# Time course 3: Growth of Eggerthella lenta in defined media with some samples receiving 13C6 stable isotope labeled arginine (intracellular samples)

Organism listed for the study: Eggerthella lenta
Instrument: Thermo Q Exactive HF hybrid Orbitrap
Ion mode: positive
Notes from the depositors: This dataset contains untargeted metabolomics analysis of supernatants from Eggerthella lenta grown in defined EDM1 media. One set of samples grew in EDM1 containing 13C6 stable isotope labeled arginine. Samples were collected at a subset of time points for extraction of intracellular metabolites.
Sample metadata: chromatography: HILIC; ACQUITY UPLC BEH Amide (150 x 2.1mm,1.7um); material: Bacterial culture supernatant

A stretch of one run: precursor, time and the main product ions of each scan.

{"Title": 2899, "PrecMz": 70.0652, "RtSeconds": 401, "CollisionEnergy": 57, "peaks": [[68.0495, 2], [70.0653, 100]]}

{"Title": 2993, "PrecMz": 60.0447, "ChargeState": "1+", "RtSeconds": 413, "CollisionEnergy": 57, "peaks": [[53.4222, 100]]}

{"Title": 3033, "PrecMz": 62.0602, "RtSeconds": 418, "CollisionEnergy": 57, "peaks": [[54.2156, 64], [58.7579, 56], [62.0600, 100]]}

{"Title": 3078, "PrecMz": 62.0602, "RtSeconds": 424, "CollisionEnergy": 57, "peaks": [[50.0676, 44], [62.0604, 100]]}

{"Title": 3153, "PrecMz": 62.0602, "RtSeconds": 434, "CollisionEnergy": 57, "peaks": [[62.0603, 100]]}

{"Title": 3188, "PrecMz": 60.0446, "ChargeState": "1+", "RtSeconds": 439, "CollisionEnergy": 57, "peaks": [[50.9495, 100]]}

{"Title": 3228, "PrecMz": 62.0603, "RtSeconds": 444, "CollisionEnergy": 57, "peaks": [[54.7301, 27], [57.9137, 34], [62.0604, 100]]}

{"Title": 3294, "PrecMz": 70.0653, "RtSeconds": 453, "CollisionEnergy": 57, "peaks": [[68.0497, 3], [70.0653, 100]]}

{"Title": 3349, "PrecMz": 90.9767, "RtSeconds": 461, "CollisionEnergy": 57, "peaks": [[50.0448, 77], [66.8462, 88], [67.1861, 96], [75.7917, 99], [78.4544, 88], [80.0438, 100], [80.6867, 84]]}

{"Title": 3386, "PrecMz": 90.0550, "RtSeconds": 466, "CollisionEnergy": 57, "peaks": [[72.0809, 100]]}

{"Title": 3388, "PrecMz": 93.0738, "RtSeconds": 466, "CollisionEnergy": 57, "peaks": [[54.3077, 88], [84.6599, 94], [86.2830, 100]]}

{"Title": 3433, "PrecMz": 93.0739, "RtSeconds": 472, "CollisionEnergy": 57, "peaks": [[69.4134, 100], [70.8411, 86]]}

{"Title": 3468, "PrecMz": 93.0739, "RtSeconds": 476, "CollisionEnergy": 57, "peaks": [[54.4063, 85], [55.1904, 91], [65.0509, 100]]}

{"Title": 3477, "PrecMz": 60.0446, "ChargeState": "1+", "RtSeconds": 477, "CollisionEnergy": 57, "peaks": [[55.3849, 2], [60.0447, 100]]}

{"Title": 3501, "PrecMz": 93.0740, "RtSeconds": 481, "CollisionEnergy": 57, "peaks": [[52.8024, 100], [68.7666, 93], [83.9756, 96]]}

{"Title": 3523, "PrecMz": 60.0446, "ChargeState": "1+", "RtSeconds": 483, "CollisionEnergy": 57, "peaks": [[51.4019, 2], [60.0447, 100]]}

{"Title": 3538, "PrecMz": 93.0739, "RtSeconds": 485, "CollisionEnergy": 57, "peaks": [[60.1206, 82], [82.2728, 100], [83.5205, 72]]}

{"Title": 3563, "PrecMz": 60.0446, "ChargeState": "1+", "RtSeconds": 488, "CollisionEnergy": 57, "peaks": [[59.8148, 1], [60.0446, 100], [60.0557, 24], [60.0638, 14], [60.0809, 3]]}

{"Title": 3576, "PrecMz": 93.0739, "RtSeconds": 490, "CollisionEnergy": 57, "peaks": [[62.1160, 100], [63.4701, 99], [66.8862, 88]]}

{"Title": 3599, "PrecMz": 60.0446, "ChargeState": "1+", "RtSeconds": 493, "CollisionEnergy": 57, "peaks": [[56.2910, 2], [56.8723, 2], [58.2502, 2], [60.0447, 100]]}

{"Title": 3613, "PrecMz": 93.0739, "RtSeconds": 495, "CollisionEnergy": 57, "peaks": [[60.2956, 71], [67.1491, 79], [71.4984, 100]]}

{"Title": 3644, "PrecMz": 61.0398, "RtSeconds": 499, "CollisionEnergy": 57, "peaks": [[61.0399, 100]]}

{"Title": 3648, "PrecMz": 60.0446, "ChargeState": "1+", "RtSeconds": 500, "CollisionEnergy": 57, "peaks": [[51.7880, 1], [52.4327, 1], [60.0446, 100]]}

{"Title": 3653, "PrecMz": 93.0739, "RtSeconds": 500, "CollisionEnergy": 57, "peaks": [[72.8000, 82], [75.4536, 100]]}

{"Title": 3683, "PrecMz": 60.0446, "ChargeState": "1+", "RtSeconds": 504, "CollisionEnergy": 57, "peaks": [[51.5909, 1], [54.2558, 1], [55.4496, 1], [60.0446, 100]]}

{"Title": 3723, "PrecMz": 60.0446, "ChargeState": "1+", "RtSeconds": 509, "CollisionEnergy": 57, "peaks": [[58.2702, 1], [60.0447, 100]]}

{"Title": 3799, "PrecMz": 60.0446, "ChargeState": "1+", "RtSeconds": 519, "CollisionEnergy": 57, "peaks": [[60.0446, 100], [60.0556, 23], [60.0638, 14], [60.0810, 3]]}

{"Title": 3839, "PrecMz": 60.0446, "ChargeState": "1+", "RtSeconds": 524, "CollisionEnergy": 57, "peaks": [[60.0446, 100], [60.0556, 20], [60.0639, 14], [60.0808, 3]]}

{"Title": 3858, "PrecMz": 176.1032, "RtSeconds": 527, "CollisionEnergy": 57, "peaks": [[388.6228, 67], [1815.0491, 77], [1862.3373, 74], [2222.8281, 73], [3747.6833, 85], [4379.1626, 100]]}

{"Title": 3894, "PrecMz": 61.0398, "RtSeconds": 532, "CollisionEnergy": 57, "peaks": [[50.6613, 2], [51.2977, 2], [58.7425, 2], [61.0399, 100]]}
